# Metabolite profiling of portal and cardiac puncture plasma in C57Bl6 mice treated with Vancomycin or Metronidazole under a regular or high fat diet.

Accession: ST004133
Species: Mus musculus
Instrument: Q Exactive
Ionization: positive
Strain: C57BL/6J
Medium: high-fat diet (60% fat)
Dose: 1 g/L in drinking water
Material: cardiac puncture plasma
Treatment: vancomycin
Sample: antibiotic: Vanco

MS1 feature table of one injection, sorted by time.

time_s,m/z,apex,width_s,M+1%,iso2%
98,204.086,6.8e5,6,-,-
98,149.022,6.7e5,6,-,-
98,279.230,6.0e5,8,22,-
98,281.245,4.6e5,6,-,-
98,507.239,3.9e5,3,21,-
98,251.045,3.0e5,3,-,-
98,251.199,2.8e5,6,-,-
98,222.096,2.3e5,6,-,-
98,532.380,2.2e5,5,41,-
98,518.402,2.0e5,4,-,-
98,313.141,1.8e5,3,-,-
98,535.321,1.7e5,3,-,-
98,182.080,9.5e5,3,11,-
98,430.313,7.2e5,3,28,-
98,337.141,5.7e5,3,21,14
98,516.350,5.5e5,4,33,-
98,512.283,4.8e5,2,32,-
98,413.287,3.7e5,4,27,-
98,418.314,3.5e5,3,-,-
98,518.366,3.3e5,5,36,-
98,345.254,2.5e5,3,-,-
98,489.208,2.5e5,4,31,-
98,225.183,2.4e5,5,-,-
98,205.085,2.3e5,3,-,-
98,217.103,2.3e5,4,-,-
98,437.285,2.2e5,3,-,-
98,467.225,1.8e5,3,-,-
98,404.298,8.5e5,3,21,-
98,299.256,6.7e5,5,24,-
98,556.271,6.5e5,3,-,-
98,704.452,5.4e5,3,46,-
98,397.292,2.9e5,4,-,-
98,590.386,2.7e5,4,32,-
98,401.287,2.3e5,3,-,-
98,442.256,2.1e5,3,37,-
98,506.236,1.4e6,3,-,-
98,502.334,1.1e6,3,29,-
98,343.151,8.3e5,3,23,-
98,279.157,6.3e5,3,19,-
98,150.054,3.7e5,3,-,-
98,387.271,3.2e5,3,-,-
98,668.249,3.2e5,3,40,-
98,360.178,3.1e5,3,23,-
98,373.256,3.0e5,3,-,-
98,397.412,3.0e5,3,-,-
98,171.137,2.5e5,5,-,-
98,289.235,2.4e5,2,-,-
98,477.391,2.3e5,5,-,-
98,618.416,2.2e5,4,33,-
98,343.223,2.0e5,3,-,-
98,353.136,1.9e5,2,-,-
99,163.074,1.9e6,3,12,-
99,690.436,1.4e6,3,39,10
99,414.225,1.1e6,3,22,-
99,319.224,9.3e5,4,21,-
99,321.164,8.3e5,2,14,-
99,199.168,5.6e5,4,-,-
99,164.033,5.4e5,2,-,-
99,390.282,4.0e5,3,-,-
99,402.281,2.8e5,3,-,-
99,269.097,2.6e5,3,-,-
99,531.404,2.1e6,3,34,5
99,776.508,1.8e6,3,46,13
99,341.350,1.5e6,4,24,-
99,445.365,5.7e5,7,41,-
99,297.240,5.1e5,4,19,-
99,116.052,4.8e5,4,-,-
99,227.199,4.7e5,6,-,-
99,442.168,4.0e5,3,21,-
99,790.524,3.9e5,3,49,-
99,604.401,3.1e5,4,-,-
99,416.297,2.9e5,3,32,-
99,443.309,2.6e5,3,-,-
99,504.277,2.3e5,3,-,-
99,490.371,2.2e5,4,-,-
99,716.452,2.1e5,4,-,-
99,156.137,1.7e5,4,-,-
99,662.406,8.6e5,4,-,-
99,676.420,7.8e5,4,40,-
99,762.492,5.7e5,3,48,-
99,376.266,2.8e5,3,-,-
99,576.371,2.8e5,4,-,-
99,369.380,2.7e5,5,-,-
99,269.245,2.6e5,3,-,-
99,149.059,2.2e5,3,-,-
99,446.235,2.0e5,2,-,-
99,487.323,1.9e5,3,-,-
99,688.421,1.8e5,3,-,-
100,446.307,8.1e5,5,-,-
100,223.168,6.9e5,6,19,-
100,748.476,6.0e5,4,43,-
100,249.110,5.3e5,3,-,-
100,264.052,4.3e5,3,-,-
100,504.351,4.2e5,5,37,-
100,359.240,3.2e5,3,-,-
100,358.199,2.6e5,4,-,-
100,195.137,2.2e5,5,-,-
100,734.270,2.0e5,3,-,-
100,285.219,2.0e5,4,-,-
100,207.173,1.9e5,6,-,-
100,521.417,1.9e5,6,-,-
100,562.355,1.8e5,5,-,-
100,250.986,2.0e5,4,-,-
100,648.390,4.6e5,4,43,-
100,184.096,4.3e5,3,-,-
100,578.255,3.6e5,5,29,-
100,663.409,3.1e5,3,-,-
100,590.422,2.4e5,5,41,-
100,473.308,1.3e6,3,20,-
100,263.126,7.2e5,8,20,-
100,559.380,3.1e5,4,-,-
100,327.229,2.9e5,5,25,-
100,734.461,2.4e5,4,47,-
100,460.295,1.8e5,1,-,-
101,490.334,1.7e6,4,31,7
101,223.987,5.9e5,4,-,-
101,221.152,5.6e5,4,16,-
101,441.281,3.6e5,3,-,-
101,476.319,1.7e6,4,28,-
101,666.613,7.6e5,4,58,14
101,135.116,4.2e5,4,-,-
101,385.343,3.6e5,4,28,-
101,545.365,3.3e5,3,-,-
101,175.147,3.1e5,3,-,-
101,455.296,2.8e5,3,35,-
101,285.092,2.6e5,3,-,-
101,186.075,1.9e5,6,-,-
101,459.292,1.3e6,3,-,-
101,563.394,4.6e5,4,-,-
101,121.100,3.1e5,2,-,-
101,301.214,3.0e5,6,-,-
101,147.116,2.6e5,3,-,-
101,149.132,2.3e5,3,-,-
101,527.354,2.2e5,2,-,-
101,447.310,2.1e5,4,-,-
101,219.209,1.9e5,2,-,-
101,720.446,1.9e5,4,51,-
101,261.110,1.8e5,3,-,-
101,161.131,4.6e5,3,-,-
101,165.090,4.3e5,4,-,-
101,634.374,3.9e5,4,40,-
101,243.209,3.1e5,3,-,-
101,502.261,2.1e5,5,-,-
101,189.163,1.9e5,3,-,-
102,553.331,2.6e6,3,31,8
102,467.258,2.5e6,3,25,6
102,576.406,1.9e6,4,34,-
102,502.241,1.1e6,3,36,-
102,354.261,5.4e5,4,-,-
102,299.146,3.1e5,2,-,-
102,614.239,3.1e5,4,-,-
102,251.126,3.0e5,7,-,-
102,474.282,2.0e5,3,-,-
102,123.116,2.0e5,4,-,-
102,567.345,1.7e5,2,-,-
102,513.339,2.6e6,3,30,6
102,391.282,1.7e6,3,29,-
102,562.391,1.2e6,4,-,-
102,373.271,9.9e5,3,25,-
102,432.265,8.7e5,2,-,-
102,313.319,8.4e5,4,19,-
102,398.202,5.0e5,8,-,-
102,446.251,4.6e5,4,-,-
102,413.214,3.8e5,5,-,-
102,119.081,3.8e5,11,-,-
102,546.360,3.4e5,2,-,-
102,355.261,3.2e5,3,-,-
102,620.431,2.4e5,3,-,-
102,432.291,2.3e5,6,-,-
102,165.075,1.8e5,3,-,-
102,203.178,1.8e5,3,-,-
102,488.319,1.2e6,4,28,-
102,517.334,1.2e6,3,-,-
102,415.238,8.5e5,7,-,-
102,133.064,7.7e5,11,-,-
102,634.447,7.0e5,4,34,-
102,136.083,4.7e5,10,-,-
102,453.243,3.9e5,3,-,-
102,449.146,3.7e5,3,-,-
102,271.204,2.8e5,3,-,-
102,335.234,2.8e5,3,-,-
102,404.224,2.6e5,2,-,-
102,611.498,2.3e5,2,-,-
102,180.101,2.2e5,2,-,-
102,330.261,2.2e5,5,-,-
102,413.193,1.8e5,5,-,-
103,413.250,1.1e6,3,25,-
103,499.323,7.9e5,3,36,-
103,539.316,5.7e5,3,29,-
103,362.251,4.1e5,3,-,-
103,418.276,4.0e5,4,-,-
103,620.359,4.0e5,4,40,-
103,394.223,3.7e5,3,-,-
103,478.202,2.4e5,3,-,-
103,606.344,2.2e5,3,-,-
103,335.221,2.1e5,2,-,-
103,219.194,1.8e5,5,-,-
103,439.227,9.8e5,3,-,-
103,474.303,9.8e5,5,33,-
103,646.535,9.1e5,3,48,19
103,458.271,6.5e5,2,35,-
103,320.204,1.9e5,6,-,-
103,525.300,2.9e6,3,31,6
103,203.090,6.3e5,5,-,-
103,536.367,2.8e5,3,-,-
103,416.241,2.2e5,4,-,-
103,541.274,1.8e5,2,-,-
103,397.198,1.9e6,11,-,-
103,399.235,1.7e6,3,22,-
103,120.088,1.3e6,6,-,-
103,453.164,1.0e6,1,-,-
103,431.297,7.6e5,5,-,-
103,334.220,6.6e5,5,-,-
103,294.152,4.6e5,5,-,-
103,522.235,4.1e5,2,-,-
103,325.250,3.6e5,3,-,-
103,416.183,2.8e5,10,-,-
103,412.281,2.1e5,2,-,-
103,131.533,1.9e5,4,-,-
103,592.328,1.8e5,2,-,-
104,277.126,2.2e6,5,15,12
104,295.115,1.6e6,10,-,-
104,606.417,8.5e5,4,-,-
104,103.800,6.1e5,6,-,-
104,345.224,3.6e5,5,-,-
104,440.231,2.1e5,2,-,-
104,385.219,1.1e6,3,22,-
104,418.218,9.0e5,10,-,-
104,317.193,7.1e5,5,19,-
104,465.242,6.6e5,5,-,-
104,425.211,6.5e5,3,-,-
104,448.323,5.5e5,4,-,-
104,415.171,4.4e5,6,-,-
104,331.246,3.7e5,3,-,-
104,348.235,3.1e5,5,-,-
104,671.265,7.0e5,4,52,-
104,157.049,3.9e5,5,-,-
104,274.199,3.6e5,8,-,-
104,404.261,2.2e5,6,-,-
104,687.296,2.1e5,2,-,-
104,390.246,2.1e5,5,-,-
104,489.303,2.6e6,3,24,-
104,285.288,2.5e6,5,18,-
104,471.292,2.4e6,3,24,-
104,299.219,7.0e5,4,-,-
104,630.612,5.7e5,3,-,-
104,388.157,4.1e5,3,-,-
104,607.420,3.9e5,3,-,-
104,313.235,3.7e5,5,-,-
104,451.228,3.4e5,4,-,-
104,634.608,3.4e5,2,-,-
104,399.271,3.1e5,6,-,-
104,302.230,2.9e5,5,-,-
104,647.611,2.7e5,3,-,-
104,592.401,1.9e5,2,-,-
105,648.623,1.7e6,3,45,-
105,497.269,1.5e6,3,26,-
105,511.285,1.0e6,4,31,-
105,437.211,5.5e5,3,-,-
105,650.638,5.3e5,4,57,-
105,430.240,3.9e5,3,-,-
105,386.206,2.3e5,3,-,-
105,317.230,1.2e6,5,20,-
105,636.624,3.7e5,3,-,-
105,656.275,2.4e5,2,-,-
105,597.266,2.0e5,2,-,-
105,466.246,1.7e5,3,-,-
105,267.170,1.9e6,3,16,-
105,282.139,1.7e6,10,14,-
105,360.235,1.5e6,5,-,-
105,256.189,9.9e5,3,-,-
105,385.256,7.2e5,2,-,-
105,371.204,6.0e5,2,-,-
105,411.196,4.7e5,3,-,-
105,253.178,3.0e5,3,-,-
105,411.233,2.9e5,5,-,-
105,374.251,2.1e5,3,-,-
105,273.215,2.0e5,1,-,-
105,560.229,1.9e5,2,-,-
105,433.259,1.2e6,4,-,-
105,622.608,1.1e6,3,45,-
105,156.137,8.6e5,3,-,-
105,420.293,8.3e5,3,27,-
105,403.266,5.7e5,5,-,-
105,620.592,5.2e5,3,53,-
105,657.250,5.1e5,3,34,-
105,578.385,4.8e5,2,28,-
105,646.608,4.7e5,3,-,-
105,246.168,4.6e5,4,-,-
105,397.218,3.3e5,3,-,-
105,265.102,3.3e5,3,-,-
105,425.249,3.1e5,5,-,-
105,296.119,2.8e5,10,-,-
105,631.616,2.6e5,3,-,-
105,269.209,2.2e5,3,-,-
105,102.091,2.2e5,3,-,-
105,238.179,2.1e5,2,-,-
105,448.183,2.1e5,3,-,-
105,265.178,2.0e5,3,-,-
106,392.225,2.0e6,3,20,-
106,483.253,1.3e6,3,-,-
106,406.277,1.1e6,3,25,-
106,375.199,1.1e6,3,19,-
106,371.240,9.7e5,3,-,-
106,346.220,7.8e5,4,-,-
106,389.286,6.0e5,3,28,-
106,462.274,5.2e5,2,-,-
106,147.064,4.9e5,7,-,-
106,364.230,4.4e5,5,-,-
106,306.189,4.3e5,5,-,-
106,397.181,3.8e5,3,-,-
106,211.108,3.7e5,3,-,-
106,174.148,3.3e5,2,-,-
106,454.170,3.1e5,4,-,-
106,195.137,2.8e5,3,-,-
106,272.184,2.4e5,4,-,-
106,157.121,2.2e5,2,-,-
106,309.203,2.1e5,3,-,-
106,401.338,1.9e5,2,-,-
106,178.085,1.9e5,2,-,-
106,287.219,1.8e5,3,-,-
106,522.219,1.8e5,2,-,-
106,432.189,2.6e6,3,24,-
106,378.209,1.1e6,2,20,-
106,375.235,5.5e5,4,-,-
106,329.147,5.3e5,5,-,-
106,279.111,4.5e5,4,-,-
106,604.598,3.8e5,3,47,-
106,325.197,3.5e5,4,-,-
106,423.196,3.3e5,4,-,-
106,361.238,2.8e5,3,-,-
106,369.179,2.6e5,4,-,-
106,490.299,2.5e5,2,-,-
106,357.188,1.9e5,3,-,-
106,659.265,1.8e5,3,-,-
106,447.256,1.7e6,3,21,-
106,371.276,7.0e5,2,-,-
106,389.251,5.3e5,5,-,-
106,508.204,4.1e5,5,-,-
106,341.229,3.6e5,5,-,-
106,217.142,2.2e5,4,-,-
106,631.234,2.1e5,3,-,-
107,469.237,1.2e6,3,25,-
107,417.281,1.0e6,6,27,-
107,120.088,9.1e5,1,-,-
107,350.214,8.1e5,3,-,-
107,375.271,5.3e5,2,-,-
107,327.214,4.7e5,3,-,-
107,364.194,4.4e5,2,-,-
107,594.577,3.8e5,3,-,-
107,203.127,3.0e5,4,-,-
107,242.173,2.6e5,2,-,-
107,306.225,2.3e5,4,-,-
107,255.194,2.0e5,5,-,-
107,319.282,1.8e5,2,-,-
107,357.261,6.2e5,3,35,-
107,304.173,6.0e5,7,-,-
107,357.224,5.9e5,3,-,-
107,392.261,5.8e5,3,-,-
107,332.204,5.6e5,4,-,-
107,228.158,5.5e5,4,-,-
107,273.204,4.6e5,4,-,-
107,318.188,3.9e5,2,-,-
107,666.633,3.5e5,3,56,-
107,115.075,2.7e5,3,-,-
107,625.260,2.4e5,3,-,-
107,124.111,1.8e5,2,-,-
107,293.172,1.7e5,7,-,-
107,390.208,9.7e5,3,21,-
107,641.255,9.4e5,10,43,-
107,320.240,7.2e5,4,-,-
107,378.245,4.9e5,3,-,-
107,207.137,3.5e5,6,-,-
107,221.116,3.5e5,2,-,-
107,295.188,3.4e5,4,-,-
107,423.211,3.4e5,3,-,-
107,333.188,3.2e5,2,-,-
107,347.167,2.7e5,3,-,-
107,655.270,2.4e5,5,-,-
107,415.230,1.9e6,3,20,-
107,241.178,1.7e6,5,16,-
107,455.222,7.5e5,3,24,-
107,97.101,4.7e5,3,-,-
107,566.547,3.6e5,4,-,-
107,279.157,3.1e5,2,-,-
107,347.157,2.7e5,2,-,-
107,210.148,2.3e5,3,-,-
108,125.095,2.9e6,4,9,-
108,120.088,9.1e5,1,-,-
108,287.147,4.6e5,5,-,-
108,301.162,4.5e5,3,-,-
108,83.085,2.9e5,2,-,-
108,540.530,2.7e5,1,-,-
108,473.271,2.1e5,3,-,-
108,399.247,2.7e6,3,21,-
108,436.251,2.7e6,3,22,-
108,538.516,2.2e6,2,39,-
108,276.215,9.2e5,4,-,-
108,520.505,8.3e5,3,35,-
108,107.085,6.7e5,3,-,-
